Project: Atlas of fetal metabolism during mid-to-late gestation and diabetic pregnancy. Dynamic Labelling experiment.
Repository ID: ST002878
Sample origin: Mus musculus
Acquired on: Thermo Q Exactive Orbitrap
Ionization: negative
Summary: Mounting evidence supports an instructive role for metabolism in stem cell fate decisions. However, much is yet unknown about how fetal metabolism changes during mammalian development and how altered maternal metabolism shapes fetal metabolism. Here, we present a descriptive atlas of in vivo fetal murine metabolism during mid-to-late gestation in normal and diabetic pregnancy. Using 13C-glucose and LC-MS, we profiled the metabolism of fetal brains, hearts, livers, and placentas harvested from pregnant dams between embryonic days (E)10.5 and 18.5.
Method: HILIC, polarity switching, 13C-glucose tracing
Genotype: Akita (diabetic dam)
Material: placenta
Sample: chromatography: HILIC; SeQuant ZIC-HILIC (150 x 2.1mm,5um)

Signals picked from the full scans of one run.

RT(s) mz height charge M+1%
1188 432.8964 1.7e4 - -
1188 219.9385 9.2e3 - -
1188 430.8710 7.7e3 - -
1191 118.0074 1.6e5 - -
1191 232.9356 1.2e5 - -
1191 238.8687 1.2e4 - -
1191 132.0286 1.0e4 - -
1191 567.8376 9.9e3 - -
1191 269.2111 8.8e3 - -
1194 215.0915 1.1e4 - -
1194 183.1010 9.4e3 - -
1198 198.9651 1.7e4 - -
1198 366.8493 1.7e4 - -
1201 166.9558 7.8e3 - -
1204 242.1027 1.0e4 - -
1208 392.8739 2.0e4 - -
1208 470.8509 1.8e4 - -
1208 137.0227 8.7e3 - -
1208 208.0964 8.5e3 - -
1211 352.8814 2.6e4 - -
1211 181.0603 9.5e3 - -
1211 286.9107 8.6e3 - -
1214 354.9196 1.3e4 - -
1214 570.8092 8.4e3 - -
1217 394.8582 1.0e4 - -
1217 137.0534 9.2e3 - -
1221 208.9331 2.5e4 - -
1221 115.0133 1.1e4 - -
1221 417.9733 9.1e3 - -
1221 128.0701 8.6e3 - -
1221 156.9625 8.0e3 - -
1224 256.9145 2.2e4 - -
1224 234.8708 1.1e4 - -
1224 449.8685 8.8e3 - -
1227 71.0123 9.6e3 - -
1227 240.9485 8.1e3 - -
1230 156.9548 1.8e4 - -
1230 547.9527 1.5e4 - -
1230 358.8902 8.9e3 - -
1234 410.8838 1.9e4 - -
1234 155.0809 9.8e3 - -
1234 314.8968 9.0e3 - -
1237 103.0385 9.4e3 - -
1237 136.0136 9.4e3 - -
1240 194.9631 2.5e4 - -
1240 332.9072 1.8e4 - -
1240 414.8558 1.5e4 - -
1240 310.8843 8.8e3 - -
1244 157.0602 1.0e4 - -
1247 233.9352 1.5e4 - -
1247 134.8930 8.5e3 - -
1250 156.1014 9.4e3 - -
1250 567.8376 9.1e3 - -
1254 154.9705 9.7e4 - -
1254 343.0619 7.6e3 - -
1257 173.9683 2.2e4 - -
1257 94.9946 1.4e4 - -
1257 398.8389 1.3e4 - -
1257 248.0783 1.1e4 - -
1257 230.0669 1.1e4 - -
1257 291.1986 1.1e4 - -
1257 183.0658 1.0e4 - -
1257 460.8421 1.0e4 - -
1257 166.9558 1.0e4 - -
1260 366.0459 8.6e3 - -
1264 155.9577 3.3e4 - -
1264 96.9957 2.3e4 - -
1264 386.8457 1.1e4 - -
1264 141.0541 9.2e3 - -
1264 400.8660 7.9e3 - -
1267 241.2159 1.2e4 - -
1267 128.0701 8.7e3 - -
1270 76.9809 2.2e4 - -
1270 191.0922 1.1e4 - -
1273 94.9944 1.2e4 - -
1277 156.9546 1.7e4 - -
1277 394.8582 1.0e4 - -
1277 269.2475 9.2e3 - -
1277 188.0450 9.0e3 - -
1280 137.0227 9.6e3 - -
1283 254.9300 2.7e4 - -
1286 492.8329 2.5e4 - -
1286 276.9252 1.6e4 - -
1286 94.9945 1.3e4 - -
1286 99.0265 1.0e4 - -
1286 185.9630 1.0e4 - -
1286 229.0710 9.8e3 - -
1293 336.8968 1.1e4 - -
1293 161.0816 1.1e4 - -
1293 71.0123 1.1e4 - -
1293 226.0718 1.1e4 - -
1293 574.7807 1.0e4 - -
1300 174.9656 1.4e4 - -
1300 466.8664 1.1e4 - -
1300 224.0815 9.8e3 - -
1300 126.0656 8.9e3 - -
1300 518.8163 8.8e3 - -
1303 436.8674 1.3e4 - -
1303 155.0697 1.3e4 - -
1306 232.9479 3.6e4 - -
1306 255.9173 2.9e4 - -
1306 469.9755 9.8e3 - -
1306 354.8888 9.3e3 - -
1306 241.2159 9.1e3 - -
1306 197.9564 8.6e3 - -
1309 447.9940 1.8e4 - -
1309 441.8492 9.2e3 - -
1309 97.0279 7.9e3 - -
1313 152.9847 9.4e3 - -
1313 103.0021 8.6e3 - -
1316 220.9472 1.3e4 - -
1316 133.0126 9.0e3 - -
1319 136.9898 2.3e4 - -
1319 288.0690 2.0e4 - -
1319 156.9550 1.7e4 - -
1319 430.8167 1.0e4 - -
1329 292.8737 8.6e3 - -
1336 94.9823 2.2e4 - -
1336 94.9946 1.3e4 - -
1336 454.8357 1.1e4 - -
1336 381.2013 1.1e4 - -
1339 294.9103 7.6e4 - -
1339 131.0697 1.3e4 - -
1339 514.8143 1.3e4 - -
1339 496.8031 1.2e4 - -
1339 215.0916 1.1e4 - -
1339 569.9346 1.0e4 - -
1342 376.8585 1.0e5 - -
1342 100.0024 4.6e4 - -
1342 294.9223 1.5e4 - -
1342 397.8362 1.1e4 - -
1345 416.8513 3.6e4 - -
1345 498.7980 1.5e4 - -
1345 347.8570 1.3e4 - -
1345 224.9143 1.3e4 - -
1345 94.9883 1.1e4 - -
1345 71.0123 1.0e4 - -
1345 118.0031 9.4e3 - -
1348 276.8998 5.4e4 - -
1348 94.0074 2.7e4 - -
1348 156.9550 1.6e4 - -
1348 240.1420 1.5e4 - -
1348 522.8159 1.5e4 - -
1348 542.7886 1.4e4 - -
1348 460.8401 1.4e4 - -
1348 436.8396 1.2e4 - -
1348 398.8388 1.2e4 - -
1348 442.8300 1.2e4 - -
1348 310.8839 1.0e4 - -
1352 316.8918 5.5e4 - -
1352 342.8708 3.2e4 - -
1352 464.8104 1.6e4 - -
1352 604.7623 1.4e4 - -
1352 234.9558 1.3e4 - -
1352 262.1436 1.3e4 - -
1352 199.1324 9.6e3 - -
1355 382.8634 5.5e4 - -
1355 482.8222 3.8e4 - -
1355 120.9948 3.2e4 - -
1355 343.8686 2.7e4 - -
1355 363.8650 1.9e4 - -
1355 366.8864 1.7e4 - -
1355 274.9362 1.1e4 - -
1358 355.8767 4.8e4 - -
1358 448.8348 3.7e4 - -
1358 449.8329 2.4e4 - -
1358 396.8500 2.1e4 - -
1358 588.7856 1.9e4 - -
1358 72.9916 1.8e4 - -
1358 114.9500 1.7e4 - -
1358 166.0455 1.6e4 - -
1358 128.0701 1.1e4 - -
1362 488.8266 2.6e4 - -
1362 406.8789 2.5e4 - -
1362 375.8705 2.4e4 - -
1362 338.8826 1.9e4 - -
1362 358.8792 1.5e4 - -
1365 416.8386 4.0e4 - -
1365 126.0292 3.9e4 - -
1365 478.8553 3.1e4 - -
1365 438.8628 3.0e4 - -
1365 127.0132 2.6e4 - -
1365 280.9410 2.5e4 - -
1365 412.8838 2.4e4 - -
1365 456.8320 2.2e4 - -
1365 391.8640 2.1e4 - -
1365 428.8527 2.0e4 - -
1368 107.0235 1.8e5 - -
1368 111.0184 1.8e5 - -
1368 105.0442 1.7e5 - -
1368 86.0232 1.7e5 - -
1368 82.0283 1.5e5 - -
1368 137.0340 1.5e5 - -
1368 95.0235 1.4e5 - -
1368 92.0238 1.4e5 - -
1368 108.0187 1.4e5 - -
1368 110.0344 1.3e5 - -
1368 99.0184 1.3e5 - -
1368 113.0340 1.3e5 - -
1368 97.0391 1.2e5 - -
